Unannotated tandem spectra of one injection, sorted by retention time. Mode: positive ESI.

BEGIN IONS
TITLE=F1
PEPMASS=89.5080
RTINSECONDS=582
78.0002 250
83.0004 35
87.0055 999
END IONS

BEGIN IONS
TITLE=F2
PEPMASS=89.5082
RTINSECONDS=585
78.0008 158
79.0000 31
82.9970 85
86.0088 86
87.0055 999
END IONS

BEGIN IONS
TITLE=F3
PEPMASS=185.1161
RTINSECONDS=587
83.0860 204
86.9371 189
109.0673 291
114.9585 262
115.9635 209
116.9542 330
117.9807 233
121.0351 199
136.9337 296
136.9562 194
140.9968 184
143.9585 310
144.9671 184
160.9702 310
167.1157 189
179.9771 402
181.9562 262
185.1143 999
END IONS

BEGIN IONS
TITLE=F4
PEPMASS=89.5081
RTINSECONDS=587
78.0000 317
86.0077 44
87.0055 999
88.0065 92
END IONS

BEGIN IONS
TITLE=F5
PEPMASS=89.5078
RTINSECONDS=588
77.9999 205
82.9980 38
86.0070 39
87.0054 999
88.0062 34
END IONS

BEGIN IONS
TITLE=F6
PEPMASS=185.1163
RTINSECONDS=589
84.9460 227
84.9587 183
89.9420 157
95.0241 153
114.9681 239
123.0741 216
128.9506 250
131.9768 291
141.9403 153
141.9594 216
143.9635 231
145.9346 179
146.9376 190
159.9765 235
164.9845 227
166.9834 253
181.9507 239
185.1165 999
END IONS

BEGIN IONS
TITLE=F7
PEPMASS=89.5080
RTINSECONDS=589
78.0005 120
82.9988 50
86.0083 35
87.0055 999
88.0056 61
END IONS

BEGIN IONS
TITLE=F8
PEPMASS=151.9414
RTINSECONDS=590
99.9499 410
123.9640 517
124.0756 571
125.9451 446
131.0004 482
132.9265 410
133.0280 999
133.9259 428
151.9444 553
END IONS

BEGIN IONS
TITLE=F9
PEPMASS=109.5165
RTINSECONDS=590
78.0001 205
86.0080 90
87.0052 999
95.0131 52
96.0108 623
97.0096 43
99.0146 53
99.9494 31
105.0155 75
END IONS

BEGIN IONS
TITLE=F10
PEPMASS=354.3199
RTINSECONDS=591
77.0065 110
79.0197 120
89.0409 105
100.0679 110
105.0348 136
111.1202 136
161.0984 110
183.0637 151
184.9507 307
297.2826 118
307.1515 118
313.2936 279
325.8386 108
330.2798 110
331.3037 999
332.3054 269
337.2250 113
354.3178 453
END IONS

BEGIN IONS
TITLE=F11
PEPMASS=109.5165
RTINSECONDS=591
78.0003 200
82.9976 53
86.0079 69
87.0052 999
95.0131 41
96.0107 492
97.0056 31
99.0147 98
END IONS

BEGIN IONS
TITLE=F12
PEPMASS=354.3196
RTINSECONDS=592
89.0424 195
95.0184 63
97.0503 84
109.0996 67
114.0755 111
117.0757 72
126.0940 62
131.0878 95
147.0819 95
184.9480 169
205.0183 70
212.9589 64
313.2926 277
331.1906 79
331.3009 999
332.3107 323
349.3105 92
354.3204 623
END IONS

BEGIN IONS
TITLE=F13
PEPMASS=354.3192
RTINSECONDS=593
81.0687 69
113.0745 69
123.0459 104
125.1345 94
131.0885 117
132.0926 107
147.0865 205
153.1636 80
182.9563 86
191.0343 67
258.9882 70
295.2805 125
313.2942 191
314.2984 117
317.9104 94
331.3056 999
332.3091 194
349.3095 82
END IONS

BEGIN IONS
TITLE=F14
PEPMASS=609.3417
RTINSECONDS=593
124.0805 39
137.0246 37
147.0412 39
187.7886 54
193.1233 39
206.9270 43
208.1042 75
225.1179 38
252.9068 58
277.2105 37
334.8913 49
346.8885 49
362.7421 41
376.1818 37
397.2731 38
453.6890 39
455.7284 50
609.3412 999
END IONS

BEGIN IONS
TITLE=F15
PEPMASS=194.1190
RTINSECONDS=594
107.0480 201
107.9605 380
109.9598 468
125.1305 209
131.0016 222
132.9720 150
135.0433 497
138.0693 167
144.9569 159
147.0478 230
152.9348 326
161.9618 146
162.9476 142
164.9842 368
170.9489 167
172.9788 272
178.9924 171
194.1169 999
END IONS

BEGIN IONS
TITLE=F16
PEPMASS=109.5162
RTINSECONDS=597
78.0001 213
82.9987 52
86.0082 77
87.0054 999
96.0106 544
99.0142 66
105.0156 68
END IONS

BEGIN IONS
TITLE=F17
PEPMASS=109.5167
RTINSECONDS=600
78.0004 190
82.9980 68
86.0083 62
87.0053 999
95.0127 64
96.0106 625
97.0101 39
99.0148 78
105.0157 39
END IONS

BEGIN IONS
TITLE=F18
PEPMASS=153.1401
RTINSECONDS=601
84.9414 70
91.0545 113
101.0599 55
109.9254 72
109.9548 41
111.0800 25
112.9660 95
113.9358 47
113.9645 82
129.9720 43
131.9807 115
149.9784 45
153.1399 999
END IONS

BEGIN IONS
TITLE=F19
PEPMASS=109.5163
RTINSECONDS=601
77.0022 36
77.9999 259
82.9979 128
86.0068 80
87.0055 999
88.0068 30
95.0135 64
96.0110 607
97.0072 41
99.0147 108
105.0152 46
END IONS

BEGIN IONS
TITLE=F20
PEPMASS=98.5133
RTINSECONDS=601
78.0006 167
78.9992 50
86.0070 40
87.0057 999
96.0106 736
97.0115 161
END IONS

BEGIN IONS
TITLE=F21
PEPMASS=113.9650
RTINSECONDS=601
81.9989 69
83.0618 71
87.0034 44
90.9486 320
91.0024 111
92.0046 100
97.0672 31
97.9694 74
98.0149 40
99.0069 46
100.0083 28
100.9446 59
100.9969 37
101.0961 27
102.0094 39
103.0115 51
108.0109 43
113.9642 999
END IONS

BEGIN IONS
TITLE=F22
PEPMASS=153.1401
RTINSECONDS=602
92.9044 58
95.0599 40
103.9584 45
109.9158 60
109.9613 68
110.9986 48
113.9629 48
133.9781 42
135.9257 55
150.9784 61
153.1397 999
END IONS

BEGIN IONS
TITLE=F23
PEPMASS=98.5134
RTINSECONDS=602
77.0035 40
77.9999 159
78.9999 36
82.9998 84
83.9975 36
87.0056 999
88.0062 104
90.9522 38
95.0120 68
96.0104 761
97.0078 42
END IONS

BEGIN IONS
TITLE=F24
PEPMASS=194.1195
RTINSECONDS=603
84.9433 149
108.9610 128
109.9602 125
113.9128 121
116.9899 149
120.9614 125
131.9743 143
135.0447 635
142.9484 134
151.9464 128
152.9310 398
153.9466 121
154.0826 121
166.9891 121
169.9566 230
170.9433 271
188.9557 152
194.1183 999
END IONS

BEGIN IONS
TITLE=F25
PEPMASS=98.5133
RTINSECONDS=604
79.0182 32
82.9964 152
86.0067 31
87.0055 999
88.0050 91
95.0121 34
96.0104 718
97.0086 170
END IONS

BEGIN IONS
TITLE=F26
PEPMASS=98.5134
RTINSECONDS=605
78.0004 177
82.9952 82
87.0055 999
87.0677 32
88.0029 107
96.0116 804
97.0107 116
END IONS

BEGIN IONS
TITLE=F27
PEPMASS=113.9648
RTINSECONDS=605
81.9962 111
82.9943 46
83.0585 35
89.0043 35
90.9491 429
91.0025 202
91.9990 87
95.9735 38
99.0062 51
100.0076 75
100.9448 79
101.0068 37
102.0102 32
102.9465 41
103.0107 109
108.9585 121
111.0165 50
113.9649 999
END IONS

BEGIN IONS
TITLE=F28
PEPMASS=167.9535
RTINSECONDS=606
84.9598 999
85.9631 145
107.9302 114
108.9598 109
111.1136 145
123.0845 390
125.9900 141
143.0164 173
144.0012 164
144.9833 177
149.0138 150
150.0701 168
155.9731 182
END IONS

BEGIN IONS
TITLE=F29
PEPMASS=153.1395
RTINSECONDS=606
97.9308 56
107.9595 47
108.9621 26
109.9611 70
111.9683 141
113.9653 62
130.0188 62
130.9378 57
131.9770 48
133.0219 40
142.9740 104
153.1394 999
END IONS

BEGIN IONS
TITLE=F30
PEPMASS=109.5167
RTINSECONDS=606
78.0003 186
82.9979 51
86.0084 87
87.0056 999
95.0123 38
96.0106 666
99.0146 74
105.0154 70
END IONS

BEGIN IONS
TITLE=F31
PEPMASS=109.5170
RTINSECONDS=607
77.9998 268
82.9982 30
86.0082 100
87.0053 999
95.0138 66
96.0110 865
99.0144 123
105.0156 124
END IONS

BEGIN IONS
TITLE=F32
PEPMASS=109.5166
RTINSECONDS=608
77.9995 116
82.9972 45
86.0080 74
87.0056 999
95.0124 50
96.0107 640
99.0132 46
105.0156 42
END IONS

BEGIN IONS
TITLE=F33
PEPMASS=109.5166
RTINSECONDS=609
77.9999 181
82.9983 38
86.0076 84
87.0056 999
88.0067 36
96.0106 557
97.0116 35
99.0146 102
105.0155 111
END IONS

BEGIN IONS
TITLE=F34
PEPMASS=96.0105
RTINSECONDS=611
77.9642 176
79.9374 212
83.0009 136
83.0134 90
85.0081 199
87.0055 886
92.9975 167
96.0104 999
END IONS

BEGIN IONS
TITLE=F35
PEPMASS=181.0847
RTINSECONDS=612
97.9698 999
101.0628 124
113.9659 513
120.9152 189
123.0419 165
123.0779 124
128.9689 113
134.9303 192
139.9643 419
140.9531 251
141.9580 688
146.9743 146
150.9403 132
155.9720 297
156.9812 132
159.9705 594
177.9788 122
181.0829 400
END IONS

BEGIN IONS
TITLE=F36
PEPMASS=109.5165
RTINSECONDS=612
77.9997 180
82.9983 48
86.0078 45
87.0053 999
96.0105 442
97.0099 30
99.0145 80
105.0161 41
END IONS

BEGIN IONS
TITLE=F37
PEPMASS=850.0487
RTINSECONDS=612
175.9879 68
185.0126 59
218.9518 104
227.9259 92
253.0883 65
305.8264 60
319.9329 133
361.3333 89
432.9546 60
525.4360 62
579.9242 60
719.6868 60
759.3080 73
808.0023 999
808.9985 98
812.8433 60
846.9161 65
850.0443 133
END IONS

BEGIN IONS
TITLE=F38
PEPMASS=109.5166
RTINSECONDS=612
78.0004 240
82.9979 81
86.0071 66
87.0056 999
88.0059 38
90.9489 31
95.0133 47
96.0104 547
97.0101 34
99.0142 114
105.0152 39
END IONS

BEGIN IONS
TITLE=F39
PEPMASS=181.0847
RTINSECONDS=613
90.9470 285
97.9705 448
99.9347 116
113.0764 160
113.9621 582
118.9243 191
123.0786 329
124.0462 163
129.0464 128
130.9689 119
131.9757 125
140.9499 651
141.9595 999
157.9738 197
159.9444 132
159.9682 990
177.9786 160
181.0841 520
END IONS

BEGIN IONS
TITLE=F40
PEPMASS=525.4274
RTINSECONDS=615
156.8862 57
213.0542 49
249.8570 74
272.1299 117
273.0140 52
336.9154 50
362.9606 64
392.2759 55
440.3153 55
476.1259 49
507.4153 768
508.4236 161
509.4155 190
522.2983 55
522.5940 108
523.2936 60
523.3182 74
525.4258 999
END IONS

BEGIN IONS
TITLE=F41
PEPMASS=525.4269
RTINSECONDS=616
123.0791 68
158.0098 61
186.0423 75
200.0477 59
254.1260 57
271.1305 95
271.2237 56
280.7720 60
327.2646 59
407.2946 76
415.2028 71
486.3070 81
507.4161 676
508.4153 288
509.4014 159
510.3958 67
522.2877 64
525.4271 999
END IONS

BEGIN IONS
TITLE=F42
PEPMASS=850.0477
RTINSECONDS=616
179.1081 86
197.0782 88
245.9365 176
247.9313 145
269.0141 134
271.9057 115
347.0270 107
431.0854 107
587.9495 107
675.9839 195
715.6149 101
724.9891 120
746.3291 99
785.0393 88
807.9948 999
809.0057 153
810.9816 97
828.5345 90
END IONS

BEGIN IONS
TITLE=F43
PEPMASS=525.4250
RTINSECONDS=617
122.0130 80
198.0663 80
227.0703 78
271.0461 89
271.1328 174
280.1854 83
338.2170 92
347.2042 87
421.2026 98
423.3200 92
439.3236 134
440.3193 174
471.1603 80
507.4164 990
508.4178 500
509.3921 387
522.6009 114
525.4305 999
END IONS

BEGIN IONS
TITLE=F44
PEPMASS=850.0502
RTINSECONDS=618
101.0589 136
212.9133 163
245.9354 183
249.9036 116
250.9137 197
295.9339 142
317.9322 186
344.8546 116
354.2470 116
429.1233 116
447.2650 139
449.3074 116
512.9191 221
640.6479 119
747.5200 131
807.8671 145
808.0119 999
809.0086 447
END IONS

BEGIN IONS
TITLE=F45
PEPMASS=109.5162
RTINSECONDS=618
78.0003 240
82.9986 40
86.0081 97
87.0057 999
88.0060 46
95.0119 51
96.0104 583
98.0142 53
99.0136 48
105.0170 54
END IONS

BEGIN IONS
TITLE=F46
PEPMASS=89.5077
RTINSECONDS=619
78.0003 158
87.0055 999
88.0055 61
END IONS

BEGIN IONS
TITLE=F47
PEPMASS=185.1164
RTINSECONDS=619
101.9524 111
114.9544 127
116.9503 132
116.9741 93
122.9133 137
128.9529 111
132.9659 243
133.9729 114
136.9680 95
142.9437 100
142.9638 348
143.9633 269
160.9709 155
161.9729 197
163.1134 132
163.9678 121
183.0097 107
185.1170 999
END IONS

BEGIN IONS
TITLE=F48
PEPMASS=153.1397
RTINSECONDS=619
84.0500 61
85.9379 20
92.9019 45
102.9491 62
107.9610 145
109.9580 110
111.0944 56
113.9408 57
113.9645 59
116.9821 25
117.9592 54
119.9541 54
130.9687 22
132.9617 66
142.9714 54
153.1392 999
END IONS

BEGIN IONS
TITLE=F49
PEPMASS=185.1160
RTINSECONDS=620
113.9641 113
114.9564 274
116.9547 101
116.9744 98
117.9380 92
118.9449 124
118.9652 211
129.1119 98
134.9592 107
139.9736 95
144.1205 107
155.9765 107
158.9339 118
160.9734 257
161.9690 240
179.9837 245
181.9792 141
185.1149 999
END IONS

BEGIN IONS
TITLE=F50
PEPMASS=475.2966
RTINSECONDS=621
131.9273 180
157.9373 202
166.9452 339
194.9398 246
206.9541 216
210.0384 194
251.0463 999
282.0666 194
307.1133 352
308.1213 185
338.8873 180
363.1696 977
365.1789 185
393.4031 211
419.1899 180
419.2318 709
450.2446 194
473.3129 264
END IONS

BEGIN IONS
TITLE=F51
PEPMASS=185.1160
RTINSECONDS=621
85.0492 91
102.8953 101
102.9534 96
115.9898 150
117.9376 129
117.9641 94
117.9780 127
125.9687 122
126.9741 134
128.9503 129
139.8662 119
147.0748 124
160.9722 203
161.9728 243
163.9659 99
178.9939 109
179.9523 117
185.1166 999
END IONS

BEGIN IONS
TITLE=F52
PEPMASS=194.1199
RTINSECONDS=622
91.9079 94
107.0491 166
108.9625 94
121.9596 153
122.0329 108
128.9602 203
131.0048 178
135.0495 158
136.0450 111
136.0578 139
146.9651 122
151.0753 103
151.9392 175
152.9362 128
164.9827 252
172.9849 97
185.1310 105
194.1162 999
END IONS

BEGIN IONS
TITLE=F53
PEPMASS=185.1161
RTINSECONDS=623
113.9376 115
114.9627 126
115.9643 178
117.9809 252
118.9731 107
131.9473 84
139.0780 97
142.9640 92
143.9635 319
143.9962 151
145.9603 109
157.9445 86
160.9734 130
161.9684 311
163.1112 124
178.9922 122
179.9839 115
185.1142 999
END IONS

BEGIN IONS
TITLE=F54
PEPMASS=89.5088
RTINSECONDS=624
77.9998 134
79.0014 34
87.0052 999
END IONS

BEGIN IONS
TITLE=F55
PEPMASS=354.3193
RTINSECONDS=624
75.0278 88
77.0099 83
79.0200 96
85.1013 89
99.0649 143
113.0795 147
131.0894 116
147.0799 112
237.1155 78
295.2884 130
313.2951 465
314.3018 125
315.2915 93
331.3054 999
332.3058 187
333.3000 162
352.1761 93
354.3179 459
END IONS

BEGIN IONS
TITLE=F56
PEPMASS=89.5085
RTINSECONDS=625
78.0016 137
82.9995 37
86.0082 68
87.0049 999
88.0054 50
END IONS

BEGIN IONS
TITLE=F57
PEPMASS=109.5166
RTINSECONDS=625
78.0003 201
82.9979 80
86.0076 97
87.0055 999
88.0049 50
95.0121 50
96.0103 636
98.0155 42
99.0139 65
99.9505 32
105.0169 50
END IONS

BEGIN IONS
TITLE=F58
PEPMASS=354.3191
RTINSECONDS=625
75.0269 63
77.0063 155
99.0634 72
113.0788 64
117.0767 90
131.0897 114
132.0898 70
135.0864 61
182.9568 67
186.9473 74
204.9571 73
242.0102 73
313.2942 237
331.3033 999
332.3052 272
333.3124 83
349.3152 97
354.3220 426
END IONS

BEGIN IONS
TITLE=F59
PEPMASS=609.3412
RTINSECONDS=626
149.0783 46
210.8580 32
255.1269 33
384.9789 34
395.3098 40
479.2816 47
503.3827 39
514.2115 34
521.0956 34
540.2607 33
541.0455 33
552.6625 36
559.0850 36
586.3193 35
593.8393 41
606.4964 40
607.3171 75
609.3420 999
END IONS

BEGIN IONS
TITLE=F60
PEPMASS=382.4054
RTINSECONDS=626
111.0363 45
113.0626 55
118.0760 58
154.9808 46
164.9881 46
181.0840 48
183.9942 53
185.1165 45
197.1970 46
197.8750 56
198.0934 46
219.8850 53
266.8598 53
307.0483 62
309.1214 47
322.1357 42
340.3942 93
382.4017 999
END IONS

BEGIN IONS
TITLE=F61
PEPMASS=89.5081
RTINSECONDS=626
78.0004 96
86.0089 67
87.0057 999
88.0065 78
END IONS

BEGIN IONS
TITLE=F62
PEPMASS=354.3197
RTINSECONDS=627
77.0062 210
95.0156 148
97.1035 98
99.0633 192
111.1234 81
113.0798 87
117.0739 108
131.0918 95
147.0843 118
149.1003 84
157.0227 68
186.9481 73
227.0118 69
313.2930 359
314.2942 131
331.3029 999
332.3062 114
354.3188 675
END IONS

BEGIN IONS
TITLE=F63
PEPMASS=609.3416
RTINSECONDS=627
79.0556 32
112.0535 29
144.0761 34
151.9656 32
182.0962 42
190.1181 32
219.0211 32
223.0140 29
251.9734 33
334.8270 33
357.0687 33
363.2169 29
409.0510 32
478.7330 29
523.2809 37
585.7271 39
607.3187 136
609.3420 999
END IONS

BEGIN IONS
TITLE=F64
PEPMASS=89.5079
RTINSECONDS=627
78.0002 192
82.9979 70
87.0055 999
88.0044 39
END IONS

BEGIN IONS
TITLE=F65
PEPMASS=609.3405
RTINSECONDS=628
112.1223 43
117.0886 48
166.0996 37
212.7723 59
237.1115 42
269.1326 36
282.0996 37
332.8520 38
357.0752 39
371.8862 39
374.2767 42
479.3894 40
488.4717 38
501.1260 46
531.1850 40
605.8798 43
607.3377 84
609.3424 999
END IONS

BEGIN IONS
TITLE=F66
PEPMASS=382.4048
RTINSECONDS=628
109.1001 45
121.0163 58
125.0952 53
135.0877 62
177.1631 45
180.0023 46
187.0779 49
189.9964 61
195.1026 46
227.1213 57
251.2804 55
265.0070 50
274.2178 47
275.9601 48
340.0597 49
340.3592 56
361.1813 50
382.4047 999
END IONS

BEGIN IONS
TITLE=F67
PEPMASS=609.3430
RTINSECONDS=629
80.0558 31
89.0626 33
133.0894 51
144.9557 30
185.1140 31
246.9191 30
251.9506 31
258.8047 33
269.9700 37
276.0121 31
277.1447 38
325.1663 34
464.9955 31
497.2401 49
576.0289 30
606.4063 37
607.3190 113
609.3405 999
END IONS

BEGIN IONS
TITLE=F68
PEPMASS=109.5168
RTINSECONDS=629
78.0002 200
82.9977 78
86.0085 96
87.0053 999
88.0048 91
95.0128 56
96.0103 580
97.0107 50
98.0143 43
99.0129 40
99.9509 52
105.0157 86
END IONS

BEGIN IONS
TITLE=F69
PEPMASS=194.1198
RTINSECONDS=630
100.9693 102
107.9602 155
116.9676 81
135.0452 410
138.0679 66
151.9451 167
152.9372 140
154.9958 79
164.9843 316
165.9886 131
167.0718 65
169.9585 113
170.9484 79
170.9726 93
172.9748 115
175.1079 108
177.1294 68
194.1202 999
END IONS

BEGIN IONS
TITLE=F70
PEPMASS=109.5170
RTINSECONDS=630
77.9999 253
82.9984 63
86.0070 115
87.0053 999
95.0143 43
96.0101 477
97.0108 60
98.0165 43
99.0146 76
105.0161 38
END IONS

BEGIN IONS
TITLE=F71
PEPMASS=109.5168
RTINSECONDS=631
78.0002 188
82.9974 48
86.0075 62
87.0055 999
88.0073 43
95.0125 34
96.0107 521
97.0097 52
99.0145 72
99.9493 31
105.0166 70
END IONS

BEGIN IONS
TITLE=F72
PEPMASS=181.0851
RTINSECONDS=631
85.9476 126
89.9410 181
95.9810 126
97.9705 999
100.9449 143
113.9664 559
125.1341 147
138.9288 164
139.9118 133
140.9497 327
141.9153 133
141.9604 743
146.9758 283
153.9643 153
155.9725 133
157.9757 324
159.9697 958
176.9806 198
END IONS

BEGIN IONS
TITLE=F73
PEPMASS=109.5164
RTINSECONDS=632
78.0007 139
82.9985 38
86.0071 95
87.0055 999
88.0069 40
95.0119 41
96.0105 704
97.0106 44
98.0158 72
99.0143 124
99.9483 38
105.0158 68
END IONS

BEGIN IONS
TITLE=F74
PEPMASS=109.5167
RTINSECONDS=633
77.9997 154
82.9971 55
86.0080 58
87.0052 999
88.0059 32
96.0105 616
98.0148 47
99.0137 65
105.0148 33
END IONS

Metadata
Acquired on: maXis 4G
Run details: run type: blank
Project: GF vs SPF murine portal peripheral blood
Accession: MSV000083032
